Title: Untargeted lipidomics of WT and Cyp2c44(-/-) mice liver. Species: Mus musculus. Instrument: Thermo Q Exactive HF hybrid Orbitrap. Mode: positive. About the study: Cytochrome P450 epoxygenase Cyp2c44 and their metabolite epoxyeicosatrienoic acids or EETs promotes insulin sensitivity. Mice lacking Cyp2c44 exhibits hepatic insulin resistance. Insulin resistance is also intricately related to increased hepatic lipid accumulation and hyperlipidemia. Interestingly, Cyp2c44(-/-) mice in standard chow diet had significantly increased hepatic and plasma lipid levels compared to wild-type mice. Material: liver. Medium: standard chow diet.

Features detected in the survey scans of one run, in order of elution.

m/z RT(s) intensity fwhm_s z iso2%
420.2227 90 4.2e6 31 - -
243.1227 90 4.0e6 15 - -
245.1383 90 3.7e6 11 - -
338.2171 90 3.4e6 11 - -
355.1735 90 3.4e6 12 - -
232.1543 90 3.3e6 11 - -
242.1386 90 3.3e6 8 - -
352.1963 90 3.1e6 16 - -
281.1376 90 3.1e6 13 - -
344.1694 90 3.0e6 12 - -
453.2089 90 2.9e6 12 - -
348.1652 90 2.9e6 12 - -
383.1676 90 2.8e6 15 - -
533.3249 90 2.8e6 5 - -
367.1727 90 2.8e6 21 - -
287.1488 90 2.7e6 20 - -
300.1440 90 2.7e6 11 - -
329.1583 90 2.7e6 12 - -
365.1568 90 2.6e6 14 - -
394.2067 90 2.5e6 11 - -
330.1543 90 2.4e6 14 - -
324.2015 90 2.4e6 8 - -
308.1702 90 2.4e6 13 - -
395.2039 90 2.4e6 19 - -
397.1618 90 2.3e6 8 - -
237.1120 90 2.3e6 14 - -
291.1799 90 2.2e6 8 - -
380.1911 90 2.1e6 9 - -
497.2348 90 1.9e6 24 - -
264.1441 90 1.9e6 9 - -
307.1150 90 1.8e6 9 - -
211.0963 90 1.8e6 11 - -
360.1650 90 1.7e6 13 - -
413.1779 90 1.7e6 14 - -
436.2175 90 1.7e6 11 - -
335.1463 90 1.6e6 14 - -
315.1435 90 1.6e6 11 - -
316.1390 90 1.5e6 11 - -
467.2246 90 1.5e6 24 - -
317.1595 90 1.4e6 11 - -
506.2233 90 1.4e6 8 - -
266.1597 90 1.4e6 6 - -
371.1680 90 1.4e6 12 - -
304.1390 90 1.3e6 11 - -
427.1938 90 1.3e6 17 - -
460.2174 90 1.3e6 16 - -
585.2886 90 1.3e6 11 - -
377.2157 90 1.1e6 7 - -
473.2354 90 1.1e6 16 - -
416.1914 90 1.1e6 11 - -
205.1220 90 1.1e6 13 - -
231.1227 90 1.0e6 17 - -
278.1960 90 1.0e6 10 - -
411.1777 90 1.0e6 6 - -
483.2191 90 1.0e6 15 - -
469.1827 90 9.9e5 6 - -
244.1180 90 9.8e5 5 - -
338.1804 90 9.7e5 7 - -
569.2930 90 9.6e5 5 - -
207.1015 90 9.5e5 11 - -
325.1632 91 4.6e6 20 - -
285.1326 91 3.6e6 11 - -
258.1336 91 3.5e6 11 - -
251.1271 91 3.4e6 15 - -
366.2118 91 2.8e6 13 - -
280.1753 91 2.7e6 8 - -
241.1070 91 1.8e6 11 - -
439.1933 91 1.8e6 20 - -
307.1520 91 1.5e6 23 - -
256.1178 91 1.5e6 8 - -
274.1285 91 1.4e6 14 - -
400.1961 91 1.4e6 20 - -
527.2450 91 1.1e6 18 - -
465.2089 91 1.1e6 9 - -
471.2578 91 1.1e6 24 - -
424.2539 91 1.1e6 14 - -
429.2099 91 1.1e6 11 - -
422.2023 91 1.1e6 7 - -
427.1724 91 1.1e6 13 - -
356.1689 91 1.0e6 8 - -
550.2862 91 9.9e5 20 - -
275.1491 91 9.6e5 7 - -
323.1466 92 4.9e6 11 - -
209.1170 92 4.2e6 17 - -
343.1738 92 4.1e6 14 - -
339.1204 92 3.2e6 11 - -
411.1989 92 2.6e6 18 - -
298.1647 92 2.1e6 11 - -
404.1912 92 2.1e6 15 - -
474.2329 92 2.1e6 23 - -
471.2194 92 1.8e6 15 - -
317.1954 92 1.8e6 11 - -
207.1378 92 1.5e6 45 - -
393.1879 92 1.4e6 22 - -
504.2449 92 1.1e6 16 - -
359.1692 92 1.1e6 8 - -
434.2020 92 1.0e6 6 - -
495.2188 92 1.0e6 14 - -
276.1804 93 6.3e6 17 - -
229.1070 93 5.4e6 9 - -
388.1958 93 5.2e6 15 1 -
372.2011 93 5.1e6 20 1 -
406.2070 93 3.9e6 24 - -
476.2485 93 2.9e6 28 - -
457.2410 93 2.6e6 19 - -
379.1724 93 2.5e6 17 - -
439.2300 93 2.4e6 25 - -
259.1540 93 2.2e6 11 - -
251.1851 93 2.1e6 6 - -
480.2796 93 2.1e6 23 - -
351.1773 93 1.9e6 21 - -
451.1930 93 1.5e6 10 - -
469.2405 93 1.5e6 22 - -
389.2165 93 1.4e6 11 - -
349.1612 93 1.4e6 12 - -
304.1921 93 1.3e6 3 - -
469.2035 93 1.2e6 16 - -
426.2329 93 1.2e6 6 - -
386.1816 93 1.1e6 10 - -
536.2705 93 1.1e6 15 - -
437.1769 93 1.1e6 7 - -
509.2346 93 1.1e6 21 - -
351.1207 93 1.0e6 10 - -
485.2351 93 1.0e6 12 - -
478.2285 93 9.9e5 8 - -
314.1591 94 5.1e6 13 1 -
358.1854 94 4.5e6 19 1 -
203.2230 94 4.3e6 22 - -
432.2225 94 4.3e6 32 - -
402.2115 94 4.1e6 23 1 -
422.2379 94 4.0e6 20 - -
327.1799 94 3.7e6 33 - -
462.2328 94 3.6e6 15 - -
357.1905 94 3.3e6 19 - -
401.2158 94 2.4e6 25 - -
262.1284 94 2.3e6 11 - -
448.2173 94 1.9e6 16 - -
235.1327 94 1.5e6 22 - -
221.1171 94 1.4e6 15 - -
354.2116 94 1.3e6 9 - -
395.1461 94 1.3e6 16 - -
496.2751 94 1.1e6 20 - -
417.2101 94 9.9e5 10 - -
421.1830 94 9.7e5 16 - -
256.1543 95 9.0e6 8 1 -
239.1277 95 8.3e6 11 1 -
397.1831 95 4.4e6 14 - -
382.2434 95 3.8e6 11 1 -
270.1700 95 3.6e6 8 - -
328.1748 95 2.9e6 16 - -
418.2071 95 2.9e6 20 - -
331.1753 95 2.0e6 13 - -
303.1799 95 2.0e6 19 - -
405.2304 95 1.8e6 23 - -
430.2065 95 1.8e6 20 - -
492.2446 95 1.2e6 24 - -
525.2665 95 1.1e6 20 - -
273.1694 96 6.2e6 8 1 -
387.1990 96 5.8e6 12 - -
374.1805 96 3.5e6 14 - -
295.1528 96 3.0e6 17 - -
215.1278 96 2.9e6 30 - -
444.2221 96 2.3e6 22 - -
403.1723 96 1.9e6 12 - -
459.2196 96 1.6e6 27 - -
518.2599 96 1.6e6 26 - -
515.2834 96 1.3e6 25 - -
370.1852 96 1.0e6 17 - -
253.1433 96 6.4e6 18 1 -
446.2379 96 5.0e6 24 - -
241.1433 96 4.3e6 22 - -
520.2749 96 2.9e6 28 - -
223.1328 96 2.5e6 29 - -
341.1363 96 2.2e6 15 - -
460.2708 96 1.4e6 6 - -
445.2413 96 1.2e6 19 - -
431.2271 96 1.0e6 13 - -
406.2431 97 7.8e6 15 1 -
482.2591 97 3.7e6 11 - -
331.2101 97 2.5e6 8 - -
309.2270 97 1.2e6 3 - -
466.2641 98 7.1e6 13 1 -
386.2163 98 3.6e6 22 - -
342.1900 98 2.9e6 21 - -
413.1568 98 2.3e6 15 - -
284.1491 98 1.8e6 12 - -
540.3014 98 1.8e6 17 1 -
375.2010 98 1.2e6 15 - -
256.1623 98 1.2e6 7 - -
562.2861 98 1.0e6 35 - -
290.1960 99 9.6e6 11 1 -
388.2326 99 8.3e6 23 1 -
450.2694 99 7.8e6 22 1 -
450.2329 99 3.8e6 20 - -
446.2742 99 3.7e6 46 - -
248.1855 99 3.0e6 6 - -
284.1856 99 2.3e6 11 - -
414.2112 99 1.8e6 22 - -
452.2856 99 1.7e6 30 - -
484.2744 99 1.5e6 10 - -
424.2172 99 1.5e6 16 - -
459.2580 99 1.3e6 53 - -
361.2219 99 1.3e6 28 - -
470.2588 99 1.2e6 5 - -
301.2004 99 1.0e6 6 - -
316.2118 100 8.8e6 13 1 -
299.1852 100 7.6e6 7 1 27
383.2049 100 3.8e6 21 - -
455.2248 100 3.2e6 17 - -
524.3062 100 2.5e6 21 - -
371.2058 100 2.5e6 23 - -
228.1595 100 2.3e6 6 - -
441.2091 100 2.3e6 23 - -
433.2427 100 2.0e6 11 - -
464.2850 100 1.9e6 38 - -
265.1432 100 1.8e6 27 - -
458.2377 100 1.7e6 25 - -
322.2222 100 1.7e6 9 - -
321.1674 100 1.5e6 10 - -
539.2822 100 9.5e5 29 - -
410.2384 100 6.1e6 7 1 -
396.2224 100 4.0e6 14 - -
339.1795 100 3.2e6 27 - -
397.2213 100 2.6e6 26 - -
441.2465 100 2.5e6 26 - -
267.0992 100 2.3e6 5 - -
415.2320 100 2.2e6 23 - -
423.1986 100 2.1e6 22 - -
528.3003 100 1.9e6 13 - -
488.2489 100 1.8e6 33 - -
207.1590 100 1.6e6 6 - -
417.2308 100 1.5e6 28 - -
485.2728 100 1.3e6 22 - -
447.2413 100 1.3e6 21 - -
529.2612 100 1.2e6 17 - -
439.1725 100 1.2e6 7 - -
407.2053 100 1.2e6 30 - -
471.1984 100 1.2e6 15 - -
433.2250 100 1.1e6 22 - -
590.3167 100 1.0e6 35 - -
455.1671 100 9.4e5 5 - -
283.1539 101 7.5e6 20 1 -
267.1590 101 6.6e6 18 1 -
394.2436 101 5.6e6 20 1 -
464.2485 101 4.7e6 25 1 -
356.2062 101 4.3e6 19 - -
425.2145 101 2.9e6 27 - -
225.1485 101 2.3e6 27 - -
305.1594 101 2.1e6 4 - -
437.2145 101 2.0e6 22 - -
468.2804 101 1.9e6 19 - -
499.2509 101 1.8e6 28 - -
402.3362 101 1.8e6 4 - -
511.2503 101 1.6e6 25 - -
385.1621 101 1.6e6 10 - -
491.2845 101 1.5e6 6 - -
538.2860 101 1.4e6 20 - -
383.1465 101 1.3e6 42 - -
431.2462 101 1.3e6 27 - -
451.2318 101 1.3e6 27 - -
345.2272 101 1.1e6 30 - -
429.2473 101 1.0e6 11 - -
596.3284 101 1.0e6 16 - -
384.2012 101 1.0e6 11 - -
432.2587 102 8.9e6 48 - -
297.1695 102 5.6e6 19 - -
476.2658 102 4.8e6 6 1 65
286.2012 102 4.1e6 16 - -
318.1549 102 4.1e6 20 - -
438.2694 102 3.7e6 19 - -
504.2796 102 3.7e6 33 - -
418.2791 102 3.7e6 29 1 -
369.1889 102 3.7e6 21 - -
309.1691 102 2.7e6 32 - -
287.1852 102 2.5e6 26 - -
508.3110 102 2.4e6 34 - -
513.2664 102 2.4e6 19 1 -
438.2330 102 2.4e6 10 - -
526.2851 102 2.1e6 10 1 -
365.1946 102 1.9e6 28 - -
475.2714 102 1.8e6 18 - -
373.1855 102 1.7e6 19 - -
560.3066 102 1.6e6 35 - -
423.2370 102 1.5e6 33 - -
494.2605 102 1.4e6 30 - -
532.2750 102 1.4e6 29 - -
473.2739 102 1.2e6 25 - -
408.2588 102 1.1e6 34 - -
517.2613 102 1.1e6 16 - -
435.2584 102 1.0e6 5 - -
634.3444 102 9.8e5 28 - -
454.2643 103 9.6e6 6 1 -
213.1483 103 9.2e6 9 1 -
269.1747 103 7.0e6 13 1 -
289.1645 103 6.0e6 6 - -
416.2274 103 6.0e6 31 - -
301.1645 103 5.6e6 18 - -
460.2535 103 3.5e6 32 1 -
522.2904 103 3.2e6 26 - -
292.2117 103 2.8e6 6 - -
260.1856 103 2.7e6 8 - -
512.3059 103 1.8e6 16 - -
373.2217 103 1.7e6 22 - -
516.2796 103 1.6e6 35 - -
495.2562 103 1.4e6 24 - -
480.2437 103 1.3e6 23 - -
421.2428 103 1.2e6 4 - -
419.2635 103 1.2e6 20 - -
491.2673 103 1.1e6 34 - -
515.2457 103 1.1e6 10 - -
553.2987 103 1.0e6 22 - -
344.2064 104 9.1e6 27 1 -
444.2584 104 3.0e6 39 - -
508.2753 104 2.9e6 37 1 -
417.2479 104 2.2e6 24 - -
300.2532 104 1.6e6 16 - -
343.1153 104 1.5e6 4 - -
285.2059 104 1.3e6 6 - -
363.1773 104 1.0e6 10 - -
264.1805 104 9.6e5 4 - -
285.1696 105 7.0e6 8 1 -
452.2486 105 6.7e6 10 - -
374.2534 105 4.6e6 9 1 -
328.2116 105 4.3e6 22 - -
414.2480 105 3.2e6 44 - -
427.2303 105 2.8e6 19 - -
323.1855 105 2.7e6 29 - -
345.1907 105 2.2e6 28 - -
442.2423 105 1.9e6 32 - -
357.2269 105 1.9e6 13 - -
243.1591 105 1.7e6 20 - -
279.1587 105 1.6e6 23 - -
481.2405 105 1.4e6 31 - -
499.2887 105 1.3e6 25 - -
264.1441 105 1.2e6 3 - -
421.2227 105 1.2e6 30 - -
479.2845 105 1.1e6 4 - -
457.2034 105 1.0e6 20 - -
308.2066 105 1.0e6 8 - -
555.2778 105 9.8e5 27 - -
364.1963 105 7.4e6 10 - -
490.2643 105 3.8e6 40 - -
246.2428 105 2.6e6 3 - -
355.2113 105 2.5e6 33 - -
399.2373 105 2.3e6 35 - -
433.2620 105 2.2e6 46 - -
472.2533 105 2.1e6 34 - -
562.3219 105 2.1e6 37 - -
353.1950 105 2.0e6 33 - -
530.2951 105 1.8e6 48 - -
536.3061 105 1.7e6 41 - -
534.2904 105 1.6e6 48 - -
207.1014 105 1.4e6 4 - -
497.2720 105 1.4e6 33 - -
405.2480 105 1.3e6 6 - -
571.3095 105 1.2e6 11 - -
557.2940 105 1.2e6 28 - -
505.2824 105 1.1e6 28 - -
574.3216 105 1.1e6 38 - -
479.2649 105 1.1e6 33 - -
434.2380 106 9.2e6 29 1 -
404.2640 106 5.7e6 24 1 -
430.2430 106 5.1e6 32 - -
462.2691 106 4.1e6 49 - -
314.1959 106 3.8e6 20 - -
329.1958 106 3.7e6 29 - -
239.1641 106 3.3e6 24 - -
370.2211 106 2.2e6 23 - -
502.2645 106 2.0e6 29 - -
428.2273 106 1.9e6 24 - -
486.2691 106 1.9e6 32 - -
483.2564 106 1.8e6 33 - -
580.3332 106 1.7e6 34 - -
576.3019 106 1.3e6 30 - -
312.1800 106 1.2e6 10 - -
523.2909 106 1.2e6 33 - -
398.2155 106 1.2e6 27 - -
301.2008 106 9.4e5 9 - -
506.2952 107 5.9e6 26 1 -
367.2111 107 2.6e6 42 - -
293.1742 107 2.3e6 32 - -
227.1641 107 2.2e6 12 - -
456.2578 107 1.5e6 33 - -
235.1692 107 1.5e6 21 - -
475.2898 107 1.2e6 20 - -
345.2463 107 1.0e6 4 - -
256.1624 107 9.7e5 5 - -
434.2745 108 6.5e6 17 1 -
385.1832 108 6.0e6 7 - -
401.1570 108 4.8e6 6 - -
216.1594 108 4.0e6 5 - -
281.1747 108 3.9e6 15 - -
363.2012 108 3.2e6 9 - -
366.2482 108 2.0e6 7 - -
568.3334 108 1.7e6 28 - -
546.2902 108 1.7e6 38 - -
298.2012 108 1.4e6 5 - -
244.1908 108 1.4e6 14 - -
271.1539 109 8.0e6 24 1 -
341.1957 109 6.5e6 23 - -
